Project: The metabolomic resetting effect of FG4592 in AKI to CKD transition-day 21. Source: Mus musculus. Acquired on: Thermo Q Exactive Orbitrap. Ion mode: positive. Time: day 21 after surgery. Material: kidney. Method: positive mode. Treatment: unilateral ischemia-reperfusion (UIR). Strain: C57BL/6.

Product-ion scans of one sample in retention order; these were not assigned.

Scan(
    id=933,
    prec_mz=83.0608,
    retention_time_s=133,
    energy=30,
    peak_list=[(53.003, 59), (55.019, 44), (55.055, 256), (56.050, 999), (57.045, 46), (71.030, 118), (74.097, 22), (80.035, 41), (80.058, 11), (83.061, 270)]
)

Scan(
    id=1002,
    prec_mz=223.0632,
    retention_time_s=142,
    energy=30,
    peak_list=[(57.071, 86), (58.066, 69), (93.070, 44), (119.049, 43), (121.065, 53), (149.023, 999), (155.975, 71), (165.055, 163), (177.956, 55), (200.972, 49)]
)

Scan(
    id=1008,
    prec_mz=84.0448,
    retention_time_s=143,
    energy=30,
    peak_list=[(53.003, 10), (55.055, 25), (56.050, 225), (57.034, 10), (67.055, 7), (84.045, 999)]
)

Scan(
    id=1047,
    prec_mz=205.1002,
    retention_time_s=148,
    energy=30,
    peak_list=[(57.071, 421), (60.082, 120), (85.029, 40), (100.022, 34), (121.028, 19), (146.027, 108), (149.023, 999), (150.027, 51), (167.034, 19), (205.100, 20)]
)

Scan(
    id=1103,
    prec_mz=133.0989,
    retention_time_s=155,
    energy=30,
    peak_list=[(69.071, 81), (70.074, 10), (86.097, 999), (87.100, 103)]
)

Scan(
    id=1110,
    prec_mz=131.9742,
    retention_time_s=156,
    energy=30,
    peak_list=[(69.071, 76), (86.097, 999), (87.100, 14)]
)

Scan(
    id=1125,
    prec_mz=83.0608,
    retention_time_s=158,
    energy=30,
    peak_list=[(53.003, 66), (53.039, 12), (55.019, 58), (55.055, 408), (56.050, 999), (71.030, 74), (72.028, 13), (80.035, 41), (81.034, 11), (83.061, 219)]
)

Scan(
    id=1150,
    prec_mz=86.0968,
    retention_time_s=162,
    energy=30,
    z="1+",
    peak_list=[(56.050, 44), (57.058, 191), (58.066, 71), (67.055, 31), (69.034, 31), (69.071, 947), (70.074, 15), (71.074, 17), (86.097, 999)]
)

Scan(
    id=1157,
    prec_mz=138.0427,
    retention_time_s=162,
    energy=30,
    peak_list=[(94.040, 693), (110.035, 999), (119.035, 844)]
)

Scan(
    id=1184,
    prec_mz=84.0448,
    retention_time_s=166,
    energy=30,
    peak_list=[(53.003, 11), (55.055, 19), (56.050, 233), (57.034, 12), (67.055, 10), (84.045, 999)]
)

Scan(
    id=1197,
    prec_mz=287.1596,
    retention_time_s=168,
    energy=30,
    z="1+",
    peak_list=[(120.011, 22), (131.049, 55), (131.974, 37), (183.029, 629), (184.032, 23), (186.015, 18), (228.007, 20), (241.154, 44), (245.946, 41), (287.160, 999)]
)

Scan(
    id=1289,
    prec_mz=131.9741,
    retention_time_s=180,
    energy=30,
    peak_list=[(86.097, 999), (87.100, 20)]
)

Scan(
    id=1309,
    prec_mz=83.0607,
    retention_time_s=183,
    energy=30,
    peak_list=[(53.003, 63), (55.019, 47), (55.055, 314), (56.050, 999), (59.050, 10), (67.042, 11), (71.030, 64), (80.035, 28), (83.061, 221)]
)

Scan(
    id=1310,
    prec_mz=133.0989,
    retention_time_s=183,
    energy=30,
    peak_list=[(86.097, 999), (87.100, 121)]
)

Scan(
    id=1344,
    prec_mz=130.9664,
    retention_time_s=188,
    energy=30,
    peak_list=[(84.045, 61), (86.097, 999)]
)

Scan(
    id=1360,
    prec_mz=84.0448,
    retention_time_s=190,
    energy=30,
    peak_list=[(53.003, 9), (55.055, 23), (56.050, 220), (57.034, 10), (67.055, 6), (84.045, 999)]
)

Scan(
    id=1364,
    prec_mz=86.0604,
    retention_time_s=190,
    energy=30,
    peak_list=[(53.003, 43), (57.058, 19), (58.029, 17), (58.066, 18), (69.034, 93), (69.071, 376), (79.932, 19), (86.060, 999)]
)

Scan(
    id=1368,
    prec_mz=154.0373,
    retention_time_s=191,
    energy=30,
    peak_list=[(55.030, 34), (72.938, 35), (110.035, 999), (111.038, 74), (113.964, 66), (128.045, 223), (131.974, 31), (136.014, 45)]
)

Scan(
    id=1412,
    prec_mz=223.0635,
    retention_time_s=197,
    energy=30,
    peak_list=[(57.071, 82), (58.066, 59), (93.070, 44), (121.065, 44), (149.023, 999), (150.027, 49), (155.975, 61), (165.055, 147), (177.956, 52), (200.972, 64)]
)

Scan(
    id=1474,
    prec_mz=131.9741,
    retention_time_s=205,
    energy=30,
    peak_list=[(69.070, 27), (72.938, 31), (86.097, 999), (87.100, 20), (113.964, 18)]
)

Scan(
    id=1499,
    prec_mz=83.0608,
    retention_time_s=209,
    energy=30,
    peak_list=[(53.003, 55), (53.039, 26), (55.019, 54), (55.055, 385), (56.050, 999), (57.045, 12), (71.030, 82), (72.028, 11), (80.035, 49), (83.061, 290)]
)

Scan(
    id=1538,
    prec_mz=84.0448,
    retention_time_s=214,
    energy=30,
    peak_list=[(53.003, 9), (55.055, 25), (56.050, 224), (57.034, 13), (67.055, 10), (84.045, 999)]
)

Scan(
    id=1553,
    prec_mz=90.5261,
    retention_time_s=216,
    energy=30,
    peak_list=[(56.966, 206), (65.039, 21), (70.066, 58), (72.045, 25), (72.081, 999), (73.048, 29), (73.085, 43), (79.018, 26), (87.004, 22), (88.024, 47)]
)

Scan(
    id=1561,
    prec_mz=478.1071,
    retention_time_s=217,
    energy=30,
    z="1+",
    peak_list=[(147.023, 39), (151.984, 70), (183.042, 25), (184.096, 82), (259.110, 104), (278.063, 43), (293.099, 82), (380.131, 999), (381.133, 122), (450.715, 21)]
)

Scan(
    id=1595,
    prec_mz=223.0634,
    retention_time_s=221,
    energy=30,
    peak_list=[(57.071, 99), (58.066, 43), (136.076, 65), (149.023, 999), (150.026, 44), (155.975, 67), (165.055, 163), (167.034, 43), (177.957, 61), (200.972, 68)]
)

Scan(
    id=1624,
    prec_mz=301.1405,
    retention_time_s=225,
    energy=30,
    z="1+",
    peak_list=[(63.994, 46), (80.053, 64), (86.097, 67), (151.087, 74), (245.079, 66), (273.787, 55), (301.141, 999)]
)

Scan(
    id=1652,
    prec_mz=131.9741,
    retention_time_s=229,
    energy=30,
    peak_list=[(69.070, 13), (72.938, 16), (86.097, 999), (87.100, 18)]
)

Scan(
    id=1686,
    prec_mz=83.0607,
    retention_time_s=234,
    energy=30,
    peak_list=[(53.003, 65), (55.019, 65), (55.055, 418), (56.050, 999), (59.050, 13), (67.042, 13), (67.055, 11), (71.030, 89), (80.035, 46), (83.061, 254)]
)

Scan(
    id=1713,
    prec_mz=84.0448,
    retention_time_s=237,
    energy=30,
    peak_list=[(53.003, 10), (55.055, 24), (56.050, 221), (57.034, 11), (67.055, 11), (84.045, 999)]
)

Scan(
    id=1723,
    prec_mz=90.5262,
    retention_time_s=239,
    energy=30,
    peak_list=[(55.055, 16), (56.966, 178), (57.058, 14), (70.066, 51), (72.045, 26), (72.081, 999), (73.047, 18), (73.085, 49), (79.018, 22), (88.024, 28)]
)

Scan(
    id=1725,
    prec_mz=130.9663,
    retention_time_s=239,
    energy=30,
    peak_list=[(72.938, 10), (84.045, 182), (85.048, 13), (86.097, 999)]
)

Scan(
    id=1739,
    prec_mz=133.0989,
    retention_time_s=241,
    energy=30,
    peak_list=[(86.097, 999), (87.100, 107)]
)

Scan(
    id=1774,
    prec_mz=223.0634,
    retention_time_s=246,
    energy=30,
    peak_list=[(57.071, 98), (58.066, 47), (149.023, 999), (150.027, 46), (155.974, 70), (165.054, 102), (167.034, 44), (177.956, 63), (200.972, 70), (223.062, 37)]
)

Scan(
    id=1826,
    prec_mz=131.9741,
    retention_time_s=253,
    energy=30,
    peak_list=[(69.070, 20), (72.938, 46), (85.048, 15), (86.061, 10), (86.097, 999), (87.100, 20), (90.948, 13), (113.964, 23), (131.974, 19)]
)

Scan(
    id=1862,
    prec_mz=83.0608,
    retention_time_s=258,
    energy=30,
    peak_list=[(53.003, 52), (55.019, 58), (55.055, 407), (56.050, 999), (67.042, 12), (70.066, 12), (71.030, 91), (72.028, 15), (80.035, 61), (83.061, 305)]
)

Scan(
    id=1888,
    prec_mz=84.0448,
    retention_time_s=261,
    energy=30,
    peak_list=[(53.003, 12), (55.055, 20), (56.050, 224), (57.034, 12), (67.055, 10), (84.045, 999)]
)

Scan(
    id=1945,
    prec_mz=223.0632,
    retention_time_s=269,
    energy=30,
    peak_list=[(57.071, 76), (58.066, 56), (93.070, 45), (121.065, 48), (149.023, 999), (150.027, 43), (155.974, 71), (165.054, 163), (177.956, 68), (200.972, 70)]
)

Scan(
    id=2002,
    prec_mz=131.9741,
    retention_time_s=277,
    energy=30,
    peak_list=[(69.070, 29), (72.938, 58), (84.045, 11), (85.048, 22), (86.061, 14), (86.097, 999), (87.100, 16), (90.948, 25), (113.964, 32), (131.974, 35)]
)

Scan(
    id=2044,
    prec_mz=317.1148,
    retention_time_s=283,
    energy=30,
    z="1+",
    peak_list=[(53.215, 619), (61.773, 703), (84.045, 651), (92.675, 999), (109.531, 821), (129.102, 798)]
)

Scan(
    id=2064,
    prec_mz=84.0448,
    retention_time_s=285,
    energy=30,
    peak_list=[(53.003, 9), (55.055, 23), (56.050, 234), (57.034, 10), (57.045, 5), (67.055, 10), (84.045, 999)]
)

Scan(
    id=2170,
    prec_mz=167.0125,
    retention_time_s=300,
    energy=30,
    peak_list=[(84.960, 276), (102.971, 85), (108.045, 41), (120.081, 615), (120.981, 44), (121.065, 41), (121.084, 87), (143.997, 42), (149.023, 999), (150.027, 54)]
)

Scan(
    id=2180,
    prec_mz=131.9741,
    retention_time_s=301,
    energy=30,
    peak_list=[(69.070, 27), (72.938, 69), (84.045, 12), (85.048, 26), (86.061, 15), (86.097, 999), (87.100, 18), (90.948, 29), (113.964, 35), (131.974, 33)]
)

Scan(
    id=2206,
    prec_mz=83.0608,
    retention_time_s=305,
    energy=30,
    peak_list=[(53.003, 310), (55.019, 92), (55.055, 428), (56.050, 999), (57.046, 36), (59.050, 36), (71.030, 112), (74.097, 35), (80.035, 94), (83.061, 345)]
)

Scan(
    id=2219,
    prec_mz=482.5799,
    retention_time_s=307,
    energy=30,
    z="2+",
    peak_list=[(112.051, 181), (136.062, 999), (137.065, 40), (288.039, 122), (306.048, 164), (312.049, 45), (330.060, 115), (368.003, 38), (386.014, 39), (500.045, 40)]
)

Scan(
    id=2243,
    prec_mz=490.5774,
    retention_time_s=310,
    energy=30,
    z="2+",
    peak_list=[(97.029, 90), (112.051, 378), (136.062, 992), (152.057, 999), (178.061, 37), (288.038, 218), (306.048, 266), (348.070, 38), (386.014, 217), (500.050, 46)]
)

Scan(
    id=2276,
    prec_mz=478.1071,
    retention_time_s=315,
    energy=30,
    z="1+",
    peak_list=[(147.022, 43), (151.983, 102), (159.058, 33), (183.041, 37), (184.097, 65), (259.110, 83), (278.062, 66), (293.098, 66), (380.130, 999), (381.133, 145)]
)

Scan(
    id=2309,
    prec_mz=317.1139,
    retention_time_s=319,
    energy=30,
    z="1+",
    peak_list=[(62.085, 420), (67.904, 490), (70.066, 705), (84.081, 999)]
)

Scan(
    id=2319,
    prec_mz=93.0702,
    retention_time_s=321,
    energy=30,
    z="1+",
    peak_list=[(51.024, 16), (53.039, 310), (60.958, 10), (65.039, 10), (71.030, 274), (77.039, 31), (80.035, 138), (81.034, 24), (91.055, 951), (93.070, 999)]
)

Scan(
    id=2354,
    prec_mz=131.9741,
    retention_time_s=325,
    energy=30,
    peak_list=[(69.070, 30), (72.938, 49), (85.048, 25), (86.061, 16), (86.097, 999), (87.100, 17), (90.948, 25), (97.010, 18), (113.964, 26), (131.974, 25)]
)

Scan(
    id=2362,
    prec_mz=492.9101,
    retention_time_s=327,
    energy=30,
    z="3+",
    peak_list=[(102.055, 364), (106.050, 999), (129.102, 546), (187.071, 80), (187.144, 148), (195.114, 147), (217.082, 172), (240.134, 198), (258.144, 213), (472.279, 71)]
)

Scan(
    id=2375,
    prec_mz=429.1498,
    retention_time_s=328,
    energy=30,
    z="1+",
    peak_list=[(70.066, 26), (120.044, 350), (136.062, 102), (140.011, 17), (162.054, 20), (173.798, 16), (176.115, 15), (282.097, 999), (283.100, 131), (326.200, 14)]
)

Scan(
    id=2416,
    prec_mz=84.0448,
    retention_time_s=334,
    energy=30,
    peak_list=[(53.003, 9), (55.055, 18), (56.050, 228), (57.034, 8), (57.045, 6), (57.071, 6), (67.055, 6), (74.097, 5), (84.045, 999)]
)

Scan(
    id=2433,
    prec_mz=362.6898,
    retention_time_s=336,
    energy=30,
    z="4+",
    peak_list=[(110.072, 408), (115.087, 999), (156.076, 445), (226.119, 417), (438.220, 946), (438.721, 504), (486.747, 973), (487.247, 336), (506.749, 602), (507.249, 295)]
)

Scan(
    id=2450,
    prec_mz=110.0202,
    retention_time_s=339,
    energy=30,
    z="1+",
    peak_list=[(55.055, 39), (69.070, 115), (77.999, 33), (82.066, 42), (86.007, 40), (87.004, 999), (88.004, 37), (94.012, 57), (96.010, 250), (97.010, 53)]
)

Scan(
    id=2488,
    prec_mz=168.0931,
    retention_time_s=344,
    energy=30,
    peak_list=[(104.058, 23), (108.053, 14), (120.081, 227), (121.084, 999), (122.087, 78), (132.052, 41), (150.063, 18), (168.091, 11)]
)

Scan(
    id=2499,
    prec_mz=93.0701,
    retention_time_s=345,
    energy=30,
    peak_list=[(51.024, 29), (53.039, 330), (55.019, 12), (65.039, 13), (71.030, 254), (77.039, 35), (80.035, 131), (81.034, 23), (91.055, 893), (93.070, 999)]
)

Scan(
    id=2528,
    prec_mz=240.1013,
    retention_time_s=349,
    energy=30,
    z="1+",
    peak_list=[(89.060, 14), (240.102, 999)]
)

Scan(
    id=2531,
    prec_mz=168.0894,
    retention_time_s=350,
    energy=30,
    peak_list=[(84.960, 18), (104.058, 23), (108.053, 13), (120.081, 243), (121.084, 999), (122.088, 68), (132.052, 41), (149.023, 26), (150.064, 16)]
)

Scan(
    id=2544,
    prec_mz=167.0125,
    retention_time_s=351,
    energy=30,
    peak_list=[(84.960, 21), (103.054, 19), (107.050, 13), (120.081, 999), (121.084, 145), (131.049, 35), (149.023, 23), (149.060, 14)]
)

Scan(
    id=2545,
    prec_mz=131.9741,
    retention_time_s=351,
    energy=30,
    peak_list=[(69.070, 31), (72.938, 37), (85.048, 25), (86.061, 16), (86.097, 999), (87.100, 19), (90.948, 15), (97.010, 17), (113.964, 21), (131.974, 22)]
)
